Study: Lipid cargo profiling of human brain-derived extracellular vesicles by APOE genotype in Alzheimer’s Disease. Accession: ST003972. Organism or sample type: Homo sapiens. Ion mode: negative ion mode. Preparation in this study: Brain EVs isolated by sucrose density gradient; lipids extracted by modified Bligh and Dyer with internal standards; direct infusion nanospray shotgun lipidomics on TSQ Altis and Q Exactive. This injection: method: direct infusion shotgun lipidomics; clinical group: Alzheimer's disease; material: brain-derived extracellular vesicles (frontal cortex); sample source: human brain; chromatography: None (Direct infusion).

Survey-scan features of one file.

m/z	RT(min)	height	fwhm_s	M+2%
643.449	0.05	2.3e5	13	-
890.936	0.05	2.0e5	12	-
820.936	0.05	2.0e5	8	-
933.927	0.05	1.9e5	9	-
793.441	0.05	1.8e5	9	-
743.444	0.05	1.7e5	14	-
830.523	0.05	1.5e5	31	-
990.928	0.05	1.4e5	10	-
741.945	0.05	1.2e5	22	-
956.926	0.05	1.1e5	18	-
936.943	0.05	1.0e5	8	-
708.940	0.05	9.6e4	19	-
706.962	0.05	8.2e4	4	-
756.939	0.05	8.1e4	6	-
699.954	0.05	7.8e4	9	-
886.926	0.05	7.6e4	6	-
910.942	0.05	7.5e4	9	-
807.944	0.05	6.7e4	7	-
725.940	0.06	4.2e5	14	-
585.455	0.06	1.5e5	11	-
760.445	0.06	1.4e5	9	-
600.947	0.06	1.4e5	13	-
768.443	0.06	1.3e5	8	-
801.438	0.06	1.0e5	15	-
915.465	0.06	9.8e4	36	-
766.944	0.06	9.6e4	6	-
942.426	0.06	8.1e4	6	-
693.950	0.06	7.0e4	7	-
765.944	0.06	6.0e4	6	-
626.953	0.07	4.5e5	13	-
750.939	0.07	3.4e5	9	27
567.952	0.07	3.3e5	16	-
942.929	0.07	3.0e5	13	-
809.940	0.07	2.9e5	12	-
651.952	0.07	2.4e5	11	-
954.931	0.07	2.4e5	9	-
758.938	0.07	1.7e5	9	-
824.943	0.07	1.7e5	10	-
950.926	0.07	1.6e5	8	-
986.921	0.07	1.6e5	7	-
770.939	0.07	1.6e5	8	-
851.435	0.07	1.5e5	8	-
599.959	0.07	1.3e5	12	-
901.451	0.07	1.2e5	37	-
888.940	0.07	1.2e5	14	-
924.937	0.07	1.1e5	19	-
716.946	0.07	1.0e5	9	-
626.447	0.07	1.0e5	4	-
868.437	0.07	8.6e4	3	-
556.969	0.07	8.2e4	8	-
772.952	0.07	6.5e4	5	-
609.952	0.08	8.2e5	16	-
642.948	0.08	7.2e5	14	-
786.854	0.08	5.8e5	30	-
820.856	0.08	5.5e5	17	-
667.946	0.08	4.7e5	9	-
775.938	0.08	4.4e5	10	-
617.949	0.08	4.3e5	10	-
717.943	0.08	4.1e5	15	-
684.947	0.08	4.1e5	13	-
624.956	0.08	3.5e5	14	-
759.943	0.08	3.5e5	16	-
676.950	0.08	2.9e5	16	-
800.935	0.08	2.7e5	16	-
724.950	0.08	2.1e5	14	-
660.451	0.08	2.1e5	15	-
718.445	0.08	1.8e5	10	-
791.942	0.08	1.6e5	8	-
941.925	0.08	1.6e5	11	-
991.923	0.08	1.6e5	11	-
618.451	0.08	1.5e5	9	-
966.925	0.08	1.2e5	13	-
676.445	0.08	1.1e5	10	-
906.930	0.08	1.1e5	10	-
816.940	0.08	1.0e5	8	-
632.954	0.08	8.5e4	7	-
857.937	0.08	7.6e4	5	-
574.480	0.08	7.1e4	4	-
623.458	0.08	6.4e4	3	-
993.428	0.08	6.1e4	6	-
874.658	0.08	6.0e4	3	-
690.947	0.09	2.3e5	13	-
808.933	0.09	2.2e5	12	-
640.950	0.09	2.1e5	13	-
740.945	0.09	1.9e5	11	-
710.449	0.09	1.8e5	13	-
608.954	0.09	1.7e5	10	-
635.452	0.09	1.6e5	9	-
783.936	0.09	1.5e5	16	-
976.428	0.09	1.1e5	12	-
959.427	0.09	9.5e4	8	-
707.949	0.09	9.1e4	4	-
830.952	0.09	8.9e4	5	-
868.955	0.09	8.7e4	6	-
808.529	0.09	7.4e4	6	-
835.441	0.09	5.8e4	5	-
559.955	0.10	8.4e5	13	-
576.956	0.10	5.0e5	15	-
709.946	0.10	4.7e5	16	-
700.942	0.10	2.8e5	11	-
